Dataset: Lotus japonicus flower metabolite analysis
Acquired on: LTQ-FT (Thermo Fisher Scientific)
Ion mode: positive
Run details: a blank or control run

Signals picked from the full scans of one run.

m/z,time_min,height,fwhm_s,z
207.159,43.90,9.2e4,3,-
256.175,44.00,1.2e5,5,-
294.264,44.00,8.7e4,31,-
284.204,44.02,1.8e5,4,-
261.133,44.19,2.7e5,3,-
229.140,44.19,8.8e4,3,-
284.207,44.22,1.8e5,4,1
284.202,44.32,1.2e5,3,-
207.162,44.35,8.8e4,4,-
256.175,44.40,1.1e5,3,-
229.143,44.43,8.3e4,3,-
272.191,44.43,7.6e4,3,-
344.229,44.51,8.9e4,3,-
207.161,44.56,1.0e5,4,-
294.264,44.56,7.8e4,23,1
217.105,44.61,1.6e5,3,-
261.132,44.70,2.1e5,4,-
305.157,44.83,1.5e5,4,1
207.157,44.94,9.2e4,3,-
271.189,44.97,5.4e5,3,-
284.208,45.07,1.5e5,3,-
284.206,45.23,1.4e5,3,-
207.160,45.23,1.0e5,3,-
272.191,45.32,9.0e4,3,-
344.228,45.34,8.2e4,3,-
207.160,45.45,8.5e4,3,-
261.132,45.56,2.5e5,3,-
207.159,45.63,8.9e4,4,-
271.190,45.64,4.4e5,3,-
300.202,45.67,1.5e5,3,-
271.188,45.85,7.5e4,8,-
207.161,45.95,9.7e4,3,-
284.203,45.99,1.3e5,3,-
300.203,46.01,1.0e5,3,1
328.233,46.11,7.9e4,3,-
305.157,46.15,1.3e5,3,-
271.189,46.20,5.2e5,3,-
271.188,46.25,5.4e5,3,-
284.207,46.28,9.4e4,3,-
224.184,46.47,1.2e5,3,-
271.190,46.54,5.5e5,2,-
284.207,46.63,1.1e5,3,1
300.202,46.76,1.1e5,3,-
239.150,46.79,8.4e4,3,-
272.191,46.89,7.7e4,4,-
271.189,46.94,5.5e5,3,-
207.157,46.94,8.4e4,3,-
217.107,46.95,1.8e5,3,-
284.208,47.00,9.3e4,3,-
207.161,47.06,9.7e4,3,-
229.142,47.16,1.0e5,3,-
271.188,47.19,7.5e4,10,-
261.130,47.24,2.3e5,3,-
305.158,47.27,1.7e5,3,-
217.102,47.32,2.0e5,3,-
284.206,47.34,1.1e5,6,-
271.188,47.43,7.5e4,7,-
229.139,47.45,9.3e4,5,-
271.185,47.53,5.3e5,3,-
271.188,47.56,7.6e4,15,-
344.228,47.62,8.3e4,3,-
224.184,47.67,1.3e5,3,-
261.129,47.75,2.2e5,3,-
271.188,47.93,7.9e4,11,-
261.131,48.11,1.6e5,3,-
305.158,48.14,1.6e5,3,-
271.188,48.22,8.4e4,8,-
271.188,48.35,7.8e4,3,-
207.161,48.36,1.0e5,3,-
284.205,48.38,8.7e4,3,-
271.188,48.40,7.9e4,4,-
284.208,48.59,7.5e4,3,-
271.188,48.60,5.1e5,4,-
261.130,48.62,2.3e5,5,1
249.203,48.63,2.9e5,4,-
271.189,48.65,4.8e5,3,-
271.188,48.77,8.3e4,9,-
261.130,48.81,2.8e5,4,-
305.158,48.88,1.6e5,3,-
271.184,48.91,4.4e5,3,-
271.188,48.94,8.2e4,7,-
271.188,48.99,8.8e4,4,-
217.106,49.16,1.3e5,3,-
207.157,49.21,8.2e4,3,-
344.227,49.24,8.3e4,3,-
271.188,49.28,8.8e4,17,-
271.185,49.34,6.4e5,3,-
261.129,49.36,2.6e5,3,-
272.190,49.40,7.7e4,3,-
300.204,49.44,1.2e5,3,-
207.157,49.47,9.5e4,3,-
271.188,49.57,9.6e4,17,-
271.188,49.68,8.8e4,6,-
305.159,49.74,1.5e5,3,-
284.207,49.85,7.4e4,2,-
217.105,49.87,1.4e5,3,-
271.188,49.92,8.1e4,5,1
305.157,49.95,1.4e5,3,-
